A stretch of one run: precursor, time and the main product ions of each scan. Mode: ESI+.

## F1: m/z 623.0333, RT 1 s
strong (>30%): 477.9890 540.0067 558.0168 623.0312
medium (5-30%): 331.9501 393.9697 413.9742 415.9715 455.9859 475.9932

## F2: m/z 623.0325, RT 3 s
strong (>30%): 477.9890 540.0052 558.0165 623.0326
medium (5-30%): 331.9509 393.9713 413.9794 415.9694 455.9891 475.9933

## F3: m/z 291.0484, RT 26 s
strong (>30%): 212.1288 229.1085 230.1373 258.1329
medium (5-30%): 144.1000 161.0686 174.0382 175.0043 254.1357 276.1414

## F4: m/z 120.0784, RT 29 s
strong (>30%): 103.0511
medium (5-30%): 102.0452 104.0542 120.0767
weak (<5%): 118.0560

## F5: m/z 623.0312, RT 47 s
strong (>30%): 477.9889 540.0065 558.0154 623.0330
medium (5-30%): 331.9510 393.9684 413.9731 415.9692 455.9903 475.9935

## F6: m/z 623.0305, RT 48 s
strong (>30%): 477.9883 540.0063 558.0186 623.0320
medium (5-30%): 331.9548 393.9708 413.9788 415.9699 455.9909 475.9919

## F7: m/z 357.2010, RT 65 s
strong (>30%): 357.1997
medium (5-30%): 151.0845 155.0782 178.0682 243.1306 265.1539
weak (<5%): 144.1004 210.1022 224.0691 227.0980

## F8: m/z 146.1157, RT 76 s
strong (>30%): 115.0497 117.0571 128.0561 143.0689 144.0806
medium (5-30%): 102.0408 104.0435 118.0343 129.0484 132.0501

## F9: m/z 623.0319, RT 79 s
strong (>30%): 393.9700 477.9875 540.0051 558.0181 623.0312
medium (5-30%): 413.9791 415.9716 455.9839 475.9922 541.0052

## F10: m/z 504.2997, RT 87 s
strong (>30%): 185.1629 213.1207 213.1598
medium (5-30%): 120.0775 145.0978 173.0938 221.1094 231.0976 274.1349 284.1972

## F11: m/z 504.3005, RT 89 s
strong (>30%): 185.0913 185.1632 213.1574
medium (5-30%): 120.0688 144.0780 173.0878 203.1019 221.1128 256.1277 274.1340

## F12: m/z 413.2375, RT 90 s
strong (>30%): 183.1478 187.1076 200.1400 203.1029
medium (5-30%): 112.0787 141.0980 175.1158 183.1087 200.1197 211.1366

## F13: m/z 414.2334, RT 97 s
strong (>30%): 187.1066 200.1382
medium (5-30%): 144.0603 144.0822 155.1160 183.1150 183.1518 188.1017 203.0979 217.0974

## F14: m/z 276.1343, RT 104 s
strong (>30%): 146.0602 188.0685
medium (5-30%): 110.0662 116.0711 130.0641 132.0782 144.0806 149.0228 170.0607 189.0730

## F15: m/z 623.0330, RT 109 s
strong (>30%): 477.9894 540.0055 558.0152 623.0325
medium (5-30%): 393.9725 413.9781 415.9721 455.9871 475.9945 541.0101

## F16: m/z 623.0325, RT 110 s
strong (>30%): 477.9896 540.0068 623.0302
medium (5-30%): 393.9684 413.9760 415.9709 455.9846 475.9941 541.0095 558.0168

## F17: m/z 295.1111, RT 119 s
strong (>30%): 136.0745 231.1104
medium (5-30%): 119.0493 161.0999 175.0814 176.0882 186.0917 203.0736 203.1169 231.1682

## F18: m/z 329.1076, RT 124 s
strong (>30%): 169.0761 241.0977
medium (5-30%): 110.0670 123.0776 152.0621 153.0667 170.0816 233.0361 251.0472 327.0783

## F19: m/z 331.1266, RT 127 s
strong (>30%): 169.0745 331.1261
medium (5-30%): 110.0703 168.0695 170.0789 173.1268 241.0968 329.1053
weak (<5%): 174.1295 242.0966

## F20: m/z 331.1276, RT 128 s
strong (>30%): 169.0748 331.1279
medium (5-30%): 170.0800 173.1272 241.0968 242.1011
weak (<5%): 271.1026

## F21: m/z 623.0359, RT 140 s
strong (>30%): 477.9883 540.0049 558.0161 623.0308
medium (5-30%): 393.9720 413.9767 415.9744 455.9867 475.9926 541.0117

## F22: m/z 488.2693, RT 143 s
strong (>30%): 132.1001 143.1143 159.0760 171.1101 187.0706 197.1278 203.1366 215.1372 286.1362
medium (5-30%): 243.1352

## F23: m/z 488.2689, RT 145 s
strong (>30%): 132.1000 143.1135 159.0736 171.1127 187.0698 197.1267 203.1367 215.1400 258.1118 286.1364

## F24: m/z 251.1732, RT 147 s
strong (>30%): 165.1001 251.1739
medium (5-30%): 120.0775 136.0779 148.0747 153.0425 191.1155 194.0873 195.0742 208.1087

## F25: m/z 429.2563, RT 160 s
strong (>30%): 147.1117 159.1129 171.1098 181.0972 187.1072 199.1048 202.0809 229.1508 246.1816 280.1667

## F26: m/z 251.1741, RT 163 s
strong (>30%): 137.1048 251.1730
medium (5-30%): 120.0797 138.1092
weak (<5%): 136.0956 151.1230 194.1034 195.1060 208.1109 229.1556

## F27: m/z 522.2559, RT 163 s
strong (>30%): 120.0787 182.1276 213.1244 217.1163
medium (5-30%): 183.1415 187.1095 195.1132 215.1381 229.1525 310.1700

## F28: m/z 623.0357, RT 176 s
strong (>30%): 477.9887 540.0067 558.0161 623.0323
medium (5-30%): 393.9699 413.9756 415.9708 455.9849 475.9938 541.0076

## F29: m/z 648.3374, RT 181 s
strong (>30%): 120.0782 129.1038 136.0739 147.1112 187.1060 215.1311 229.1144 245.1198 254.1423 318.1480

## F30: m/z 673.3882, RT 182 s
strong (>30%): 186.0855 240.1336 425.2114
medium (5-30%): 201.1212 214.1178 258.1421 285.1525 339.2029 426.2036 443.2254

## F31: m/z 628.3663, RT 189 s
strong (>30%): 169.0958 200.1381 282.1802 401.2370
medium (5-30%): 141.1009 228.1343 233.1492 325.1823 396.2234 402.2393

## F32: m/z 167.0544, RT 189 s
strong (>30%): 133.0144 151.0230 167.0540
medium (5-30%): 103.0495 115.0546 120.0813 121.0833 149.0434 152.0249 156.9934

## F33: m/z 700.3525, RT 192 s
strong (>30%): 226.1173 357.2108
medium (5-30%): 155.0802 198.1218 203.1378 227.1215 231.0604 244.1299 344.1433 358.2143

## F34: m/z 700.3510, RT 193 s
strong (>30%): 226.1172 357.2111
medium (5-30%): 155.0800 198.1228 203.1398 231.0606 244.1297 260.1586 344.1437 358.2137

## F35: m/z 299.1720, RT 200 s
strong (>30%): 299.1751
medium (5-30%): 138.0530 149.1072 151.1016 151.1205 182.0917 208.1214 214.1145 223.1824 297.1608

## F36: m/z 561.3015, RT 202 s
strong (>30%): 229.1535
medium (5-30%): 120.0778 129.1011 144.1006 169.0637 175.1154 186.0852 186.1436 230.1562 243.1341

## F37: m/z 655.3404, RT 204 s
strong (>30%): 187.1425 215.1390 226.1544 263.1365 488.2841
medium (5-30%): 129.1004 188.1468 227.1576 330.1610 489.2915

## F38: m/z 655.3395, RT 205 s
strong (>30%): 187.1424 226.1546 263.1378 488.2878
medium (5-30%): 129.1012 188.1464 215.1376 264.1428 330.1644 489.2856

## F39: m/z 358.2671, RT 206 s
strong (>30%): 299.1005 327.0946
medium (5-30%): 197.1241 213.0649 237.0647 251.0794 281.0907 300.1062 309.0891 328.0961

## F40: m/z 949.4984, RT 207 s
strong (>30%): 213.1593 521.2661 761.3860 949.5052
medium (5-30%): 186.0867 342.1992 411.2216 558.2874 576.3036 608.3031

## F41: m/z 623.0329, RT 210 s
strong (>30%): 393.9691 477.9887 540.0042 558.0154 623.0282
medium (5-30%): 229.1520 413.9744 415.9758 455.9871 475.9963

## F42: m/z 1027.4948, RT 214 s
strong (>30%): 1027.5000
medium (5-30%): 229.1563 428.2486 429.2329 453.1796 575.3109 963.4880 964.5015 1009.4874 1025.5094

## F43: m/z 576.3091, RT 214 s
strong (>30%): 120.0784 185.1630 207.1119 213.1591 260.1954
medium (5-30%): 130.0855 147.1143 215.1390 243.1091 243.1307

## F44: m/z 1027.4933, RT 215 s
strong (>30%): 1027.4901
medium (5-30%): 120.0785 229.1545 300.1591 428.2467 429.2514 478.2422 545.2225 963.5028 964.5138

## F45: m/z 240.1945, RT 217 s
strong (>30%): 222.1846 238.1582 240.1959
medium (5-30%): 222.1279 223.1304
weak (<5%): 158.0609 223.1934

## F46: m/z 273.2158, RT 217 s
strong (>30%): 132.0985 174.1456 232.1101
medium (5-30%): 133.1007 142.0887 160.1332 212.0978 237.1353 257.1044 258.1166

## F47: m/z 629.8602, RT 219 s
strong (>30%): 171.1115 181.0971 199.1062 229.1531 231.0988 245.1846 282.1438 300.1541 399.2253 443.2863

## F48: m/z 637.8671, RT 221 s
strong (>30%): 199.1796 227.1747 326.2412
medium (5-30%): 120.0796 136.0721 199.1462 200.1812 213.1603 229.1562 425.3055

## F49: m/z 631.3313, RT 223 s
strong (>30%): 120.0794 147.0725 155.0803 175.1096 185.0927 248.1223 283.1606 313.1517 366.1994 467.2489

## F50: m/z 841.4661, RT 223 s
strong (>30%): 181.0941 199.1077 294.1821 381.1730 443.2839 579.2806
medium (5-30%): 171.1143 245.1795 399.1849 597.2904

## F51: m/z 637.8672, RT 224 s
strong (>30%): 199.1786 227.1738 326.2436
medium (5-30%): 171.1470 175.1160 199.1442 213.1596 228.1765 263.1363 425.3096

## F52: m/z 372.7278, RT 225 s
strong (>30%): 173.1271 341.1105
medium (5-30%): 129.1003 174.1471 201.1221 215.1361 231.1245 266.1593 313.1152 342.1164

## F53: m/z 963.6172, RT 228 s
strong (>30%): 335.2343 410.2662 411.2737 428.2797
medium (5-30%): 229.1537 410.1961 429.2679 446.2883 464.3012 482.3096

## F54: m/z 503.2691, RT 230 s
strong (>30%): 120.0772 129.1016 152.1050 159.0757 184.1319 185.0893 203.1028 221.1115 429.2599 501.2784

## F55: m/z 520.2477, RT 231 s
strong (>30%): 120.0779 136.0741 229.1574 235.1110 237.1236 263.1388
medium (5-30%): 110.0703 192.1032 221.1076 285.1335

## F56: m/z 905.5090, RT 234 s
strong (>30%): 318.1420 326.2421
medium (5-30%): 221.0900 227.1746 319.1490 425.3097 475.2942 481.2051 489.3006 588.3721

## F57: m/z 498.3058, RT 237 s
strong (>30%): 197.1310 209.1310 215.1386 229.1151 323.2343 333.2204 335.2333 410.2689 426.2585 428.2755

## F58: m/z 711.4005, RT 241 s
strong (>30%): 199.1781 227.1739 326.2408
medium (5-30%): 136.0742 199.1434 213.1575 228.1778 327.2434 425.3083 588.3723

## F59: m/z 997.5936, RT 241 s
strong (>30%): 412.2836 430.2967 478.2604
medium (5-30%): 413.2867 448.3026 466.3174 496.2743 514.2731 532.2899 997.5914

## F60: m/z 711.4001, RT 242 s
strong (>30%): 199.1782 227.1745 326.2404
medium (5-30%): 199.1447 215.1382 228.1791 327.2477 412.2837 425.3145 428.2809

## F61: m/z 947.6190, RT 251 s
strong (>30%): 335.2344 410.2666 412.2815 428.2777 446.2884 464.2974 482.3079 483.3116
medium (5-30%): 411.2693 430.2905

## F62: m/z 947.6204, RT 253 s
strong (>30%): 335.2347 410.2661 428.2785 446.2883 464.2983
medium (5-30%): 411.2719 429.2821 430.2889 447.2901 462.2689

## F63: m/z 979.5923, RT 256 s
strong (>30%): 462.2646 480.2745
medium (5-30%): 337.2505 428.2778 446.2875 447.2917 463.2690 464.2935 481.2803 498.2857

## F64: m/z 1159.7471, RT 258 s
strong (>30%): 464.2986
medium (5-30%): 428.2807 446.2894 447.2866 465.3040 466.3050 613.3475 927.5948 928.6006
weak (<5%): 462.2649

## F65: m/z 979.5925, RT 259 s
strong (>30%): 446.2897 462.2653 464.2972 480.2762
medium (5-30%): 337.2503 428.2780 447.2919 463.2677 481.2779 498.2861

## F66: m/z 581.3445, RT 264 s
strong (>30%): 191.0653 319.2419 337.2497 338.2498 394.2726 412.2837
medium (5-30%): 134.0434 293.2245 366.2760 527.3134

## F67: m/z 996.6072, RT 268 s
strong (>30%): 428.2769 429.2811 446.2886 464.2973
medium (5-30%): 335.2345 410.2666 430.2895 447.2913 461.2708 465.3011

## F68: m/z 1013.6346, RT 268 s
strong (>30%): 428.2767 446.2859 464.2990
medium (5-30%): 335.2334 410.2654 429.2807 447.2908 461.2696 465.3041 486.2824

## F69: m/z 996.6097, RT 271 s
strong (>30%): 335.2357 410.2668 428.2775 446.2878 461.2708 464.2987
medium (5-30%): 271.2037 411.2708 429.2816 465.3029

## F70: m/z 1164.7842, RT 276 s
strong (>30%): 466.3130 931.6241 932.6276
medium (5-30%): 412.2813 430.2917 431.2951 448.3021 449.3077 467.3164 933.6339

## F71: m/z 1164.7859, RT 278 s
strong (>30%): 430.2923 466.3141 931.6252
medium (5-30%): 412.2816 431.2961 448.3032 449.3064 467.3178 932.6288 933.6323

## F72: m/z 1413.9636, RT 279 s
strong (>30%): 466.3152 931.6285
medium (5-30%): 412.2837 430.2928 448.3051 467.3188 483.3407 932.6304 933.6351 948.6537

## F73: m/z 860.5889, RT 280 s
strong (>30%): 412.2820 430.2943
medium (5-30%): 337.2520 338.2520 413.2869 414.2973 431.2982 448.3035 466.3190 488.3023

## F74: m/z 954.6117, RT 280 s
strong (>30%): 488.2969
medium (5-30%): 412.2825 413.2864 430.2926 431.2964 432.3004 466.3142 467.3187 468.3203 489.3003

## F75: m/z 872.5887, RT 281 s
strong (>30%): 412.2827 430.2930
medium (5-30%): 319.2399 337.2507 338.2548 413.2861 431.2964 448.3036 466.3143
weak (<5%): 414.2904

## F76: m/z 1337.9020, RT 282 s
strong (>30%): 430.2949 448.3033 466.3141 467.3170
medium (5-30%): 412.2826 413.2867 431.2950 449.3057 931.6298 932.6288

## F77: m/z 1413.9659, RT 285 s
strong (>30%): 466.3148 931.6290
medium (5-30%): 412.2867 430.2932 448.3034 467.3197 483.3427 932.6306 933.6321 948.6569

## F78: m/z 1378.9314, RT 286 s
strong (>30%): 430.2942 448.3040 466.3152
medium (5-30%): 412.2836 431.2974 449.3096 467.3186 931.6281 932.6317
weak (<5%): 413.2901

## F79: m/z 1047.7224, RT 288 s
strong (>30%): 529.3626 547.3734 565.3837 566.3870
medium (5-30%): 394.2727 412.2833 511.3519 530.3663 548.3764 582.4091

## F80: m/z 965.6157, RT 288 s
strong (>30%): 412.2828 413.2863 430.2914 448.3033 464.2815 466.3152
medium (5-30%): 337.2499 431.2975 467.3213 480.3281

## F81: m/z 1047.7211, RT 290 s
strong (>30%): 394.2717 412.2823 511.3501 529.3614 530.3660 547.3711 548.3751 565.3825 566.3877
medium (5-30%): 395.2760

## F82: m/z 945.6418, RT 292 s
strong (>30%): 337.2506 412.2827 426.2986 430.2928 444.3093 466.3140
medium (5-30%): 427.3024 448.3044 462.3192 480.3294

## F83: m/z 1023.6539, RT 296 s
strong (>30%): 522.3218 523.3257 540.3320
medium (5-30%): 412.2811 430.2935 504.3108 505.3169 524.3252 541.3361 558.3423

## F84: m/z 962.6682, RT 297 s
strong (>30%): 426.2991 522.3221
medium (5-30%): 412.2830 430.2939 444.3089 466.3133 480.3295 504.3112 523.3256 540.3327

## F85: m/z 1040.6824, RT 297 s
strong (>30%): 522.3221 523.3260 540.3334
medium (5-30%): 394.2732 412.2831 426.2995 504.3174 524.3252 541.3431 558.3412

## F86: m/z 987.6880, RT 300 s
strong (>30%): 394.2725 412.2826 525.3663 543.3765 561.3883
medium (5-30%): 337.2525 395.2765 413.2853 544.3815 579.3970

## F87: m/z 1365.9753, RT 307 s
strong (>30%): 450.3188
medium (5-30%): 414.2982 432.3081 433.3124 451.3222 466.3139 899.6353 900.6389
weak (<5%): 452.3258 901.6407

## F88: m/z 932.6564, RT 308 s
strong (>30%): 412.2823 414.2972 430.2929 448.3033 466.3135
medium (5-30%): 413.2857 431.2968 432.3073 450.3188 467.3177

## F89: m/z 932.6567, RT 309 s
strong (>30%): 412.2824 413.2935 414.2991 430.2931 431.3028 432.3087 448.3037 466.3141
medium (5-30%): 450.3188 467.3188

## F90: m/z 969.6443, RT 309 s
strong (>30%): 369.3136 414.2989 432.3095 450.3192
medium (5-30%): 351.3028 387.3240 412.2827 415.3005 422.3607 440.3718

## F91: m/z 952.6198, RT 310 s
strong (>30%): 412.2823 413.2918 414.2975 430.2936 431.3019 448.3046 466.3151 467.3178
medium (5-30%): 432.3084 484.3606

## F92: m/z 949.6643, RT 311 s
strong (>30%): 412.2831 430.2932 448.3031 466.3152 467.3190
medium (5-30%): 337.2510 413.2879 414.2975 431.2988 449.3071

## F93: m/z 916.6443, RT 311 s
strong (>30%): 412.2827 414.2978 430.2932 432.3084
medium (5-30%): 337.2513 413.2855 415.3024 431.2963 450.3196 466.3153

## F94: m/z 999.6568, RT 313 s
strong (>30%): 412.2830 413.2973 430.2937 431.3077 448.3037 466.3148 484.3613
medium (5-30%): 383.3302 436.3761 467.3187

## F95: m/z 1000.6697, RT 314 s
strong (>30%): 412.2827 413.2963 430.2927 431.3092 448.3038 466.3148 467.3176 481.2969 484.3612
medium (5-30%): 463.2859

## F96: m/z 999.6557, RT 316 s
strong (>30%): 412.2831 430.2936 448.3041 466.3139
medium (5-30%): 337.2502 383.3280 413.2870 431.2991 449.3082 467.3180

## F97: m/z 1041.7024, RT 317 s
strong (>30%): 454.3299 472.3405 490.3518 508.3617 509.3647
medium (5-30%): 337.2510 412.2833 455.3334 473.3445 491.3558

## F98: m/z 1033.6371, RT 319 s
strong (>30%): 365.3184 383.3288 384.3326 401.3392 463.2864 481.2953
medium (5-30%): 402.3437 436.3773 464.2899 482.3008

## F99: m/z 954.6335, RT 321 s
strong (>30%): 365.3197 383.3296 384.3287 401.3378 436.3768 463.2863 481.2958
medium (5-30%): 402.3419 437.3769 454.3836

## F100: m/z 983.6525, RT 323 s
strong (>30%): 412.2828 413.2878 414.2987 430.2944 432.3087 466.3150
medium (5-30%): 337.2522 431.2977 436.3753 448.3030

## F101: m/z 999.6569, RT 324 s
strong (>30%): 383.3284 412.2823 428.3131 430.2932 436.3760 446.3242 447.3272 448.3044 466.3141 481.2966

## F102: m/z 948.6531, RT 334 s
strong (>30%): 184.0725 412.2834 413.2903 430.2917 448.3016 466.3147 467.3203 482.3228 494.3227 495.3268

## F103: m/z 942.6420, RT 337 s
strong (>30%): 184.0715 369.2774 387.2869 494.3217 516.3018 518.3205
medium (5-30%): 104.1053 495.3250 517.3077 519.3257

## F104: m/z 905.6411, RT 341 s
strong (>30%): 184.0712 412.2828 430.2922 448.3029 466.3150 482.3210
medium (5-30%): 337.2474 413.2879 431.3007 467.3205

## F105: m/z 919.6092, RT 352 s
strong (>30%): 184.0722 313.2701 454.2898 496.3379
medium (5-30%): 104.1045 314.2733 393.2346 436.2805 455.2937 497.3398

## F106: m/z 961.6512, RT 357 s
strong (>30%): 184.0721 496.3389
medium (5-30%): 104.1056 339.2883 478.3281 497.3421 518.3217
weak (<5%): 459.2499 498.3504

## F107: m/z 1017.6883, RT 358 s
strong (>30%): 184.0719 496.3379 522.3536
medium (5-30%): 104.1050 185.0753 497.3404 523.3572 1017.6893

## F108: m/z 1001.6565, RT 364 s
strong (>30%): 522.3525
medium (5-30%): 104.1047 184.0720 523.3560 524.3593
weak (<5%): 480.3414 482.3590 504.3431 510.3535

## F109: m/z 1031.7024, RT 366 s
strong (>30%): 184.0715 510.3524 522.3538
medium (5-30%): 104.1046 511.3568 523.3562 524.3622 544.3369 1031.7048
weak (<5%): 504.3448

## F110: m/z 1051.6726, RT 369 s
strong (>30%): 104.1046 184.0719 510.3555 522.3520 532.3350 544.3336
medium (5-30%): 473.2646 511.3575 523.3564 572.3730

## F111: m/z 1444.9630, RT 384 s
strong (>30%): 482.3211
medium (5-30%): 341.3015 464.3144 483.3257 484.3299 524.3682
weak (<5%): 525.3707 963.6489

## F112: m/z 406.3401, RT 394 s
strong (>30%): 374.3153 406.3405
medium (5-30%): 184.0735 225.0413 264.2642 299.0597 348.3009 350.3135 375.3159 404.3289

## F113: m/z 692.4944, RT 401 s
strong (>30%): 133.0840 184.0716 261.2202 305.2450 364.3286
medium (5-30%): 165.0917 177.1086 209.1149 306.2508 365.3307

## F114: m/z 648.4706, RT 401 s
strong (>30%): 133.0843 184.0731 261.2191 305.2470
medium (5-30%): 121.0622 165.0869 177.1092 209.1115 306.2476 364.3304

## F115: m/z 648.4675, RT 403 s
strong (>30%): 184.0726 261.2185 305.2445 364.3304
medium (5-30%): 133.0843 177.1134 209.1148 321.2334 322.2719 365.3300

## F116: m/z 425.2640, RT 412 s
strong (>30%): 425.2648
medium (5-30%): 95.0796 114.0891 119.0826 133.1002 175.1455 184.0713 390.3503 391.3495 423.3770

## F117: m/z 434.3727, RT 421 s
strong (>30%): 153.0385 378.3455 402.3464 403.3492 434.3728
medium (5-30%): 292.2959 376.3277 379.3429 432.3583
weak (<5%): 184.0738

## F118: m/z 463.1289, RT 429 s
strong (>30%): 184.0705 209.1297 225.0417 227.1440 299.0613 319.2378 337.2512 412.2845 430.3745 461.4075

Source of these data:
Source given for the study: animalia
Mass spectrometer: maXis
Preparation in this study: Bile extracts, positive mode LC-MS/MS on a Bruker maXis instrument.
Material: bile
Method: positive mode LC-MS/MS, maXis
Dataset: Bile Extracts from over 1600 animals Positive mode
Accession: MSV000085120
